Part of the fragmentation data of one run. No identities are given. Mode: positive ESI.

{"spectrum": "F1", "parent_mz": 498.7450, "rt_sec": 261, "msms": {"114.115": 194, "120.080": 221, "124.074": 681, "125.081": 307, "128.105": 231, "129.069": 299, "162.110": 340, "166.084": 999, "201.150": 251, "283.106": 185, "287.136": 286, "343.164": 274, "345.140": 187, "348.670": 174, "374.667": 271, "375.160": 387, "376.141": 273, "380.653": 225, "406.173": 241, "448.180": 171, "449.187": 197, "450.198": 475}}

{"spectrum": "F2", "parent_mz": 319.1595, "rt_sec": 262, "msms": {"91.053": 256, "98.005": 999, "99.012": 86, "100.074": 236, "101.070": 100, "113.070": 104, "116.015": 889, "117.069": 259, "120.079": 72, "127.049": 536, "129.068": 157, "131.084": 230, "157.099": 110, "159.021": 267, "160.109": 61, "197.090": 61, "214.117": 117, "247.114": 119, "250.158": 88, "252.171": 156, "260.104": 67, "303.113": 239}}

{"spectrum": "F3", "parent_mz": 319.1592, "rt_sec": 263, "msms": {"91.053": 360, "98.005": 999, "99.015": 101, "100.075": 285, "101.069": 106, "116.015": 742, "117.069": 218, "120.080": 59, "127.049": 446, "129.068": 99, "131.084": 202, "143.084": 84, "157.100": 110, "159.021": 257, "160.110": 75, "214.115": 97, "247.113": 90, "250.156": 99, "252.173": 148, "260.104": 61, "303.114": 222, "304.118": 62}}

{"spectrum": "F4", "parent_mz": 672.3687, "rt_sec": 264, "msms": {"89.058": 69, "133.083": 99, "136.077": 52, "156.011": 146, "166.086": 67, "257.147": 59, "301.147": 76, "303.165": 54, "340.198": 103, "343.159": 108, "424.220": 732, "425.223": 342, "426.227": 69, "465.217": 72, "547.277": 76, "548.290": 316, "549.298": 75, "610.298": 158, "611.289": 66, "670.267": 56, "670.336": 61, "672.368": 999}}

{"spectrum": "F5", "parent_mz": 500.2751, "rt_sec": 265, "msms": {"84.079": 25, "124.073": 27, "125.106": 47, "166.084": 47, "180.103": 24, "297.077": 23, "343.162": 28, "345.143": 85, "363.150": 48, "364.159": 30, "380.328": 747, "381.331": 235, "382.337": 31, "390.175": 28, "399.338": 34, "417.356": 31, "439.248": 25, "467.200": 21, "483.231": 51, "497.301": 37, "498.292": 33, "500.275": 999}}

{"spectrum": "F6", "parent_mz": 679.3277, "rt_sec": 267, "msms": {"124.074": 88, "166.084": 145, "192.100": 999, "193.102": 119, "204.102": 143, "220.097": 101, "264.083": 167, "266.099": 176, "301.152": 296, "302.157": 119, "303.165": 66, "317.183": 243, "343.160": 392, "344.169": 84, "357.177": 82, "367.163": 90, "389.167": 242, "390.171": 77, "429.160": 86, "492.246": 141, "536.235": 77, "554.244": 144}}

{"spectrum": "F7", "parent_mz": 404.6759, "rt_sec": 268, "msms": {"91.054": 109, "98.005": 999, "100.001": 56, "100.074": 111, "116.015": 217, "117.068": 122, "127.049": 517, "131.085": 156, "143.083": 60, "154.030": 67, "157.099": 69, "172.041": 99, "197.090": 160, "203.083": 67, "214.116": 256, "252.172": 67, "260.103": 45, "303.114": 60, "304.138": 58, "361.188": 214, "362.191": 85, "393.157": 47}}

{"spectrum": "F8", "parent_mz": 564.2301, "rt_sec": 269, "msms": {"69.033": 180, "92.049": 42, "108.044": 115, "113.059": 241, "129.068": 51, "156.010": 999, "157.012": 55, "158.006": 52, "162.091": 68, "202.158": 338, "203.163": 50, "216.137": 45, "217.142": 46, "218.154": 78, "236.165": 41, "241.099": 285, "334.126": 262, "389.204": 154, "407.215": 151, "408.192": 353, "409.193": 76, "562.217": 60}}

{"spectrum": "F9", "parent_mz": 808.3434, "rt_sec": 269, "msms": {"98.005": 87, "100.075": 39, "203.084": 23, "214.116": 22, "446.238": 52, "448.255": 70, "449.257": 22, "463.265": 36, "491.262": 72, "492.265": 20, "507.257": 21, "519.203": 31, "545.252": 98, "546.255": 34, "562.278": 93, "563.282": 29, "606.268": 999, "607.271": 361, "608.269": 103, "609.271": 22, "808.343": 158}}

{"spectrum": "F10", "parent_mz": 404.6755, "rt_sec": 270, "msms": {"91.054": 100, "98.005": 999, "99.008": 77, "100.075": 129, "116.015": 260, "117.069": 153, "127.049": 581, "131.084": 180, "159.021": 76, "172.040": 138, "197.090": 202, "203.081": 104, "207.102": 81, "214.116": 262, "252.174": 76, "303.114": 83, "304.139": 123, "311.125": 291, "361.188": 231, "362.190": 78, "369.166": 123, "387.176": 117}}

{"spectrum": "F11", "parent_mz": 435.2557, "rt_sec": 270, "msms": {"84.080": 27, "112.075": 115, "116.070": 112, "130.062": 38, "144.044": 37, "151.121": 359, "152.126": 41, "156.008": 48, "161.131": 49, "164.069": 27, "166.085": 44, "179.116": 107, "207.111": 999, "208.113": 184, "229.152": 99, "292.201": 54, "293.205": 30, "343.162": 32, "414.332": 601, "415.337": 310, "416.335": 38, "432.275": 74}}

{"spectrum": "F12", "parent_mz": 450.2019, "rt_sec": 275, "msms": {"108.043": 58, "120.080": 290, "121.083": 25, "124.037": 110, "129.068": 122, "130.068": 35, "146.095": 173, "156.011": 51, "162.089": 25, "164.109": 29, "166.083": 28, "172.005": 235, "202.157": 999, "203.161": 164, "206.116": 585, "207.119": 66, "261.195": 55, "268.094": 30, "279.205": 292, "280.208": 81, "432.189": 48, "448.303": 90}}

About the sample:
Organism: Homo sapiens
MS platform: maXis
Study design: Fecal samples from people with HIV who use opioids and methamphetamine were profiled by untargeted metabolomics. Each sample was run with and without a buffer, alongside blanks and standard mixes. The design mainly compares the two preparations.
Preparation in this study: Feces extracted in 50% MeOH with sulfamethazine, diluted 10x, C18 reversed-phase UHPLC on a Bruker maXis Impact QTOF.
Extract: 50% methanol
Clinical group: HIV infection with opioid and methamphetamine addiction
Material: feces
Treatment: no buffer
Method: C18 RP-UHPLC, Bruker maXis Impact
Dataset: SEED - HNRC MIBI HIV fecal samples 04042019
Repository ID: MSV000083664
